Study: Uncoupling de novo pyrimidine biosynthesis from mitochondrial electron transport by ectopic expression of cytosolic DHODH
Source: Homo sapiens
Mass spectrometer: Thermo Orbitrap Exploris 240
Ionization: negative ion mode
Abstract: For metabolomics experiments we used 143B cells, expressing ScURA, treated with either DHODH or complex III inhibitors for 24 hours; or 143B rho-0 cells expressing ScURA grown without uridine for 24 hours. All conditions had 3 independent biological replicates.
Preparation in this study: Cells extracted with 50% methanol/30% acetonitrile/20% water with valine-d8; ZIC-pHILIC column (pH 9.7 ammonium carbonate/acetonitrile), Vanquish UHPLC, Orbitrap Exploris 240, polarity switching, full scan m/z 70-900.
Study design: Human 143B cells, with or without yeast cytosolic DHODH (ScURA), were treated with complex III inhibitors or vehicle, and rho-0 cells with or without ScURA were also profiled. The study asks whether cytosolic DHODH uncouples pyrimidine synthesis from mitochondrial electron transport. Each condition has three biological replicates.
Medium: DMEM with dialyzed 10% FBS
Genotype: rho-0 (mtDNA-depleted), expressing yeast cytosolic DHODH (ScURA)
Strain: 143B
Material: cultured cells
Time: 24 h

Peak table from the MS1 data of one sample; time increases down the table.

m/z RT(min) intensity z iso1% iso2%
372.890 13.71 2.7e5 - - -
470.879 13.71 1.6e5 - - -
115.076 13.71 1.4e5 - - -
658.830 13.73 1.8e5 - - -
157.123 13.74 2.7e5 - - -
249.885 13.74 2.5e5 - - -
239.140 13.74 1.9e5 - - -
89.043 13.74 1.4e5 - - -
90.971 13.76 2.2e5 - - -
116.929 13.77 6.2e5 - - -
394.871 13.77 2.5e5 - - -
212.913 13.77 2.2e5 - - -
272.888 13.77 1.7e5 - - -
96.960 13.79 2.0e5 - - -
68.996 13.80 2.8e5 - - -
143.108 13.80 1.9e5 - - -
94.990 13.82 2.2e5 - - -
165.041 13.82 1.7e5 - - -
271.228 13.82 1.7e5 - - -
60.987 13.84 5.0e5 - - -
213.186 13.84 1.2e5 - - -
63.809 13.88 9.9e4 - - -
194.906 13.90 9.1e5 - - -
116.929 13.90 7.0e5 - - -
185.118 13.90 2.8e5 - - -
285.271 13.90 2.2e5 - - -
78.959 13.91 5.2e5 - - -
60.968 13.91 1.7e5 - - -
185.155 13.93 2.1e5 - - -
658.829 13.93 1.7e5 - - -
166.994 13.93 1.4e5 - - -
87.045 13.95 1.5e5 - - -
410.849 13.95 1.4e5 - - -
570.836 13.96 1.5e5 - - -
647.840 13.98 2.4e5 - - -
115.076 13.99 1.2e5 - - -
199.000 13.99 1.0e5 - - -
73.030 14.01 4.4e5 - - -
191.020 14.01 3.4e5 - - -
572.824 14.01 2.1e5 - - -
84.009 14.01 1.8e5 - - -
131.071 14.01 1.6e5 - - -
171.066 14.01 1.5e5 - - -
374.878 14.02 3.5e5 - - -
388.867 14.02 2.0e5 - - -
648.823 14.02 1.3e5 - - -
394.884 14.05 9.2e5 - - -
269.249 14.05 2.8e5 - - -
121.030 14.05 1.1e5 - - -
746.813 14.07 4.3e5 - - -
157.087 14.07 2.4e5 - - -
216.925 14.07 2.3e5 - - -
184.961 14.09 2.0e5 - - -
636.848 14.09 1.9e5 - - -
90.971 14.09 1.5e5 - - -
166.994 14.09 1.5e5 - - -
691.802 14.09 1.4e5 - - -
430.993 14.10 1.2e5 - - -
116.929 14.12 4.5e5 - - -
87.045 14.12 1.8e5 - - -
768.794 14.13 3.0e5 - - -
294.916 14.13 1.3e5 - - -
101.024 14.15 3.4e5 - - -
669.821 14.15 2.1e5 - - -
394.871 14.15 1.8e5 - - -
396.860 14.16 2.2e5 - - -
89.043 14.18 1.7e5 - - -
570.848 14.20 8.5e5 - - -
185.155 14.20 2.3e5 - - -
592.830 14.21 7.0e5 - - -
812.758 14.21 1.5e5 - - -
235.121 14.21 1.2e5 - - -
416.866 14.23 1.2e6 - - -
271.228 14.23 1.9e5 - - -
636.794 14.24 5.3e5 - - -
60.987 14.24 4.8e5 - - -
614.812 14.24 4.2e5 - - -
460.830 14.24 3.1e5 - - -
60.981 14.24 2.9e5 - - -
162.960 14.24 2.7e5 - - -
537.821 14.24 1.9e5 - - -
239.140 14.24 1.8e5 - - -
61.006 14.24 1.4e5 - - -
438.848 14.26 8.0e5 - - -
478.840 14.26 3.7e5 - - -
427.857 14.26 2.7e5 - - -
162.982 14.26 2.6e5 - - -
364.877 14.29 8.9e5 - - -
346.866 14.29 6.4e5 - - -
419.845 14.29 6.1e5 - - -
324.885 14.29 4.6e5 - - -
366.862 14.29 4.5e5 - - -
342.895 14.29 3.9e5 - - -
61.000 14.29 3.6e5 - - -
535.794 14.29 3.5e5 - - -
412.853 14.29 3.4e5 - - -
544.812 14.29 3.1e5 - - -
338.897 14.29 2.3e5 - - -
604.774 14.29 1.7e5 - - -
281.161 14.29 1.6e5 - - -
558.795 14.30 1.0e6 - - -
60.991 14.30 7.6e5 - - -
399.848 14.30 5.1e5 - - -
505.813 14.30 4.4e5 - - -
566.794 14.30 3.5e5 - - -
500.823 14.30 3.0e5 - - -
392.857 14.30 2.4e5 - - -
61.004 14.30 1.7e5 - - -
91.040 14.30 1.3e5 - - -
426.849 14.32 9.5e5 - - -
472.827 14.32 8.0e5 - - -
340.881 14.32 6.1e5 - - -
664.759 14.32 5.8e5 - - -
452.831 14.32 4.4e5 - - -
611.778 14.32 4.3e5 - - -
60.999 14.32 3.7e5 - - -
194.906 14.32 3.1e5 - - -
584.777 14.32 2.9e5 - - -
479.831 14.34 8.9e5 - - -
525.809 14.34 5.0e5 - - -
642.777 14.34 3.9e5 - - -
578.791 14.34 3.6e5 - - -
600.786 14.34 2.8e5 - - -
143.071 14.34 2.4e5 - - -
224.166 14.34 2.3e5 - - -
193.108 14.34 1.0e5 - - -
446.845 14.35 1.3e6 - - -
393.863 14.35 1.2e6 - - -
373.867 14.35 1.0e6 - - -
638.778 14.35 9.2e5 - - -
605.792 14.35 7.6e5 - - -
691.760 14.35 6.3e5 - - -
797.725 14.35 5.8e5 - - -
521.823 14.35 4.7e5 - - -
770.723 14.35 4.4e5 - - -
717.742 14.35 3.8e5 - - -
658.774 14.37 7.9e5 - - -
744.742 14.37 6.3e5 - - -
771.403 14.37 6.1e5 - - -
665.439 14.37 3.7e5 - - -
850.706 14.37 3.2e5 - - -
532.813 14.37 2.7e5 - - -
766.734 14.37 2.1e5 - - -
585.796 14.38 9.4e5 - - -
552.810 14.38 4.3e5 - - -
711.756 14.38 4.3e5 - - -
700.760 14.38 3.6e5 - - -
736.082 14.38 3.4e5 - - -
627.787 14.38 2.9e5 - - -
678.771 14.38 2.8e5 - - -
877.367 14.38 2.4e5 - - -
594.795 14.38 2.2e5 - - -
643.448 14.40 3.8e5 - - -
860.046 14.44 1.0e6 - - -
817.720 14.44 3.0e5 - - -
803.069 14.46 4.8e5 - - -
845.223 14.46 2.3e5 - - -
746.754 14.48 3.7e5 - - -
84.009 14.48 2.2e5 - - -
142.982 14.48 2.1e5 - - -
470.841 14.49 7.6e5 - - -
873.377 14.49 7.1e5 - - -
269.928 14.49 6.5e5 - - -
527.329 14.49 3.2e5 - - -
83.724 14.49 1.9e5 - - -
767.413 14.51 1.1e6 - - -
226.862 14.51 7.2e5 - - -
560.816 14.51 5.4e5 - - -
825.060 14.51 3.8e5 - - -
860.380 14.51 3.1e5 - - -
767.747 14.51 3.0e5 - - -
226.864 14.52 6.7e5 - - -
580.312 14.52 6.1e5 - - -
314.918 14.52 5.8e5 - - -
683.773 14.52 5.7e5 - - -
298.906 14.52 4.8e5 - - -
228.938 14.52 4.6e5 - - -
190.944 14.52 4.5e5 - - -
287.899 14.52 3.7e5 - - -
303.909 14.52 2.4e5 - - -
890.698 14.52 2.0e5 - - -
484.850 14.54 1.5e6 - - -
526.828 14.54 1.4e6 - - -
336.900 14.54 1.2e6 - - -
601.805 14.54 6.6e5 - - -
536.813 14.54 6.5e5 - - -
335.398 14.54 6.1e5 - - -
442.864 14.54 5.9e5 - - -
499.827 14.54 5.7e5 - - -
719.262 14.54 5.7e5 - - -
760.753 14.54 5.2e5 - - -
719.096 14.54 4.6e5 - - -
387.878 14.54 4.0e5 - - -
732.426 14.54 3.5e5 - - -
655.790 14.54 3.2e5 - - -
100.217 14.54 2.4e5 - - -
716.788 14.54 2.1e5 - - -
789.403 14.55 1.0e6 - - -
758.753 14.55 9.3e5 - - -
666.280 14.55 8.1e5 2 83 -
